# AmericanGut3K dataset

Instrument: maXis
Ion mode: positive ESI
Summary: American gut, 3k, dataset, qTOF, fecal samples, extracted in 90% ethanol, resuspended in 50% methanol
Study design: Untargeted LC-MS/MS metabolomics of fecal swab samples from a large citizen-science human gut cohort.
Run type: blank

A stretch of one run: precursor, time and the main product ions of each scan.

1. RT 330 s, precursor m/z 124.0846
Large | 124.088
Medium | 84.046, 83.059
Small | 116.924

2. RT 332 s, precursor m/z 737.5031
Large | 737.506
Small | 735.434, 734.560, 734.513, 733.515, 733.446, 733.038, 732.412, 731.015, 728.855, 697.006, 678.914, 675.091, 661.076, 624.998, 579.065, 577.906, 552.080, 546.557, 508.018, 479.331, 473.792, 453.236, 443.749, 437.171, 431.137, 367.230, 310.243, 289.904, 176.977, 174.999, 117.093

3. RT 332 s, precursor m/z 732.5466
Large | 732.537, 175.134
Medium | 730.826, 715.519, 710.037, 568.973, 437.207, 360.810, 351.213, 349.272, 273.003, 233.176, 154.989, 138.998, 117.090, 103.072, 99.071

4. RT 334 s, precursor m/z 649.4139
Large | 649.414
Medium | 625.515, 610.993, 604.405, 583.039, 490.327, 384.973, 323.948, 317.058, 313.159, 298.980, 277.072, 270.873, 268.889, 206.882, 179.010, 133.975, 123.042, 117.070, 112.069, 109.007
Small | 561.352

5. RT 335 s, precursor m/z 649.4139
Large | 649.408
Medium | 641.316, 606.984, 604.401, 603.405, 593.387, 584.882, 580.341, 545.378, 473.102, 445.275, 411.291, 410.470, 306.865, 267.003, 227.928, 159.004
Small | 549.086, 546.382, 541.348, 284.183

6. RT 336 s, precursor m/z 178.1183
Large | 134.067, 119.043, 91.054

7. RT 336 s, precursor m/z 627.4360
Large | 624.041, 87.044
Medium | 625.256, 625.010, 623.042, 560.016, 540.999, 531.036, 477.987, 460.929, 421.657, 413.969, 394.981, 349.215, 330.805, 325.089, 321.176, 291.997, 291.900, 290.925, 267.936, 266.929, 243.940, 231.996, 228.914, 206.966, 204.973, 203.100, 145.085, 141.001, 101.094, 99.080

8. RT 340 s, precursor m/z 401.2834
Large | 401.287
Medium | 399.267, 390.962, 387.992, 370.993, 353.956, 316.941, 316.172, 297.851, 296.261, 279.236, 271.122, 257.161, 229.922, 216.980, 213.114, 156.078, 143.011, 128.996, 119.955, 117.001
Small | 227.920

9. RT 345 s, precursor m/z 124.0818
Large | 124.086
Medium | 124.035
Small | 123.116, 123.091, 123.062

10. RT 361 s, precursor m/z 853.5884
Large | 853.594
Medium | 850.333, 848.564, 841.020, 799.046, 759.840, 735.492, 717.800, 689.167, 624.360, 535.134, 353.004, 331.193, 293.131, 236.028, 159.928, 117.086
Small | 833.971

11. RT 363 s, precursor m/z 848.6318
Large | 848.635, 465.337
Medium | 831.624, 822.988, 807.082, 779.032, 749.909, 565.140, 561.349, 453.143, 397.123, 349.258, 305.203, 299.244, 291.210, 233.175, 213.248, 176.134, 117.095

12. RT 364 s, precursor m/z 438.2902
Large | 438.290
Medium | 436.285, 428.254, 415.855, 386.845, 379.211, 310.118, 293.050, 211.979, 119.098
Small | 425.221, 381.162, 353.259, 83.020

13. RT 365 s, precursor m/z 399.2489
Large | 299.160, 199.075, 143.012, 101.097
Medium | 397.308, 373.256, 357.151, 353.848, 347.840, 329.945, 329.238, 291.981, 286.904, 266.031, 242.094, 239.151, 229.049, 225.086, 200.077, 165.117, 165.086, 158.035, 154.942, 124.999, 115.952, 83.087

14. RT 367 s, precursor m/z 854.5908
Large | 854.583
Medium | 851.697, 848.468, 838.003, 812.971, 808.884, 767.017, 656.001, 643.225, 593.042, 474.999, 433.002, 379.041, 204.084, 135.036, 128.955

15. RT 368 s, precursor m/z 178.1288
Large | 119.052, 91.054
Medium | 157.100, 150.093

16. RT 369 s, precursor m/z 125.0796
Large | 94.036, 85.037, 83.058

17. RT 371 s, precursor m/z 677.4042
Large | 677.411
Medium | 675.353, 674.477, 645.171, 643.022, 638.954, 634.731, 631.411, 600.978, 595.331, 589.485, 574.365, 557.991, 539.122, 534.928, 457.220, 375.229, 260.133, 253.084, 190.993, 187.111
Small | 593.210, 183.066

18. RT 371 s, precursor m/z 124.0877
Large | 124.087
Medium | 96.042

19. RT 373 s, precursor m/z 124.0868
Large | 124.086
Medium | 124.041, 123.091

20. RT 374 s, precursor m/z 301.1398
Large | 301.141
Medium | 282.276, 245.078, 113.091
Small | 272.168, 136.929, 133.083, 86.098

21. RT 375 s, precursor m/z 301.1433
Large | 301.142
Medium | 296.001, 285.131, 284.285, 284.181, 283.285, 283.264, 282.285, 256.958, 256.832, 255.283, 216.921, 202.015, 195.122, 187.109, 110.103

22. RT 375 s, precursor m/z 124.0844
Large | 124.087
Small | 106.066

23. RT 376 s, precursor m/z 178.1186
Large | 119.050
Medium | 175.067, 146.076, 115.982, 91.053

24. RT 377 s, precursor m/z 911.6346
Large | 911.624
Medium | 835.912, 616.584, 508.669, 342.255, 301.199, 158.905, 142.024
Small | 908.664, 765.829, 737.947, 355.097, 354.165

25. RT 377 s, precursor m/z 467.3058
Large | 467.311
Medium | 465.325, 424.828, 410.180, 316.247, 293.855, 269.105, 250.981, 244.163, 225.184, 111.116

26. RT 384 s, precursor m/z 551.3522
Large | 551.353
Medium | 549.330, 549.270, 548.367, 548.095, 465.213, 426.215, 411.799, 338.865, 331.170, 308.270, 283.044, 243.120, 214.227, 208.069, 157.125, 127.037

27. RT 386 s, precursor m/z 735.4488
Large | 735.449
Medium | 732.529, 643.433, 632.388, 597.403, 558.737, 544.147, 499.804, 441.026, 413.277, 397.233, 331.167, 197.052, 184.067, 174.997, 162.002
Small | 732.457, 689.434

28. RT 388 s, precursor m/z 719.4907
Large | 719.497
Medium | 698.151, 679.367, 678.402, 644.736, 466.228, 404.989, 336.013, 239.086, 168.045

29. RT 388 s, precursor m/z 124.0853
Large | 124.087
Medium | 105.043, 83.063

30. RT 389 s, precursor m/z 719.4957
Large | 719.497
Medium | 383.018, 355.198, 343.219, 331.207, 320.191, 216.162

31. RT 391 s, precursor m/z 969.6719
Large | 969.666
Medium | 967.852, 967.057, 965.766, 963.265, 949.077, 913.161, 878.491, 849.021, 841.462, 798.698, 655.232, 646.511, 627.382, 623.866, 622.466, 614.193, 561.331, 442.271, 415.176, 321.244, 313.221, 312.956, 291.206, 120.080

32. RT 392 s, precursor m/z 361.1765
Large | 361.177
Medium | 341.238, 328.069, 293.930, 260.062, 83.087

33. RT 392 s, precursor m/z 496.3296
Large | 496.333
Medium | 460.316, 442.224, 441.203, 439.200, 420.239, 377.224, 364.171, 321.253, 273.189, 233.173, 175.135, 117.093, 110.101, 97.066, 89.060
Small | 494.553, 297.227

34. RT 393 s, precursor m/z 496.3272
Large | 496.328
Medium | 494.576, 490.177, 489.164, 478.082, 462.990, 453.987, 437.193, 420.244, 231.093, 175.133, 117.092, 100.084
Small | 494.327, 494.255, 493.323, 453.187, 437.332, 415.280, 385.813, 244.174, 242.284, 237.130, 157.105, 133.085

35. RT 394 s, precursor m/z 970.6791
Large | 970.679
Medium | 967.833, 966.721, 966.582, 950.952, 926.896, 915.993, 899.586, 851.044, 788.782, 752.397, 729.136, 660.901, 595.269, 523.026, 499.259, 352.985, 263.012

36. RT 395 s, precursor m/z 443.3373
Large | 443.335
Medium | 429.213, 395.448, 293.221, 272.999, 257.076, 200.051, 80.946

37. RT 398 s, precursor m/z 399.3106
Large | 399.308
Medium | 395.008, 380.314, 376.772, 374.909, 357.001, 354.026, 352.349, 343.143, 341.198, 331.229, 319.281, 300.838, 299.190, 288.911, 285.039, 276.982, 264.897, 212.161, 165.166

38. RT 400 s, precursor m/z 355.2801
Large | 355.282, 331.303
Medium | 349.312, 332.305, 313.293, 295.250, 160.915, 135.081, 117.072, 113.031, 99.063, 97.046, 85.103, 80.948, 77.022, 75.027
Small | 259.988, 237.944, 235.242, 174.995, 131.084, 95.011

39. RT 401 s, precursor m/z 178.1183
Large | 161.079, 119.051, 91.054
Medium | 105.069

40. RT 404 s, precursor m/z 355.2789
Large | 355.281
Medium | 331.303
Small | 353.237, 350.231, 331.212, 330.968, 317.754, 313.295, 301.218, 291.893, 273.143, 270.138, 226.195, 221.106, 131.091, 117.075, 113.024, 111.062, 80.950
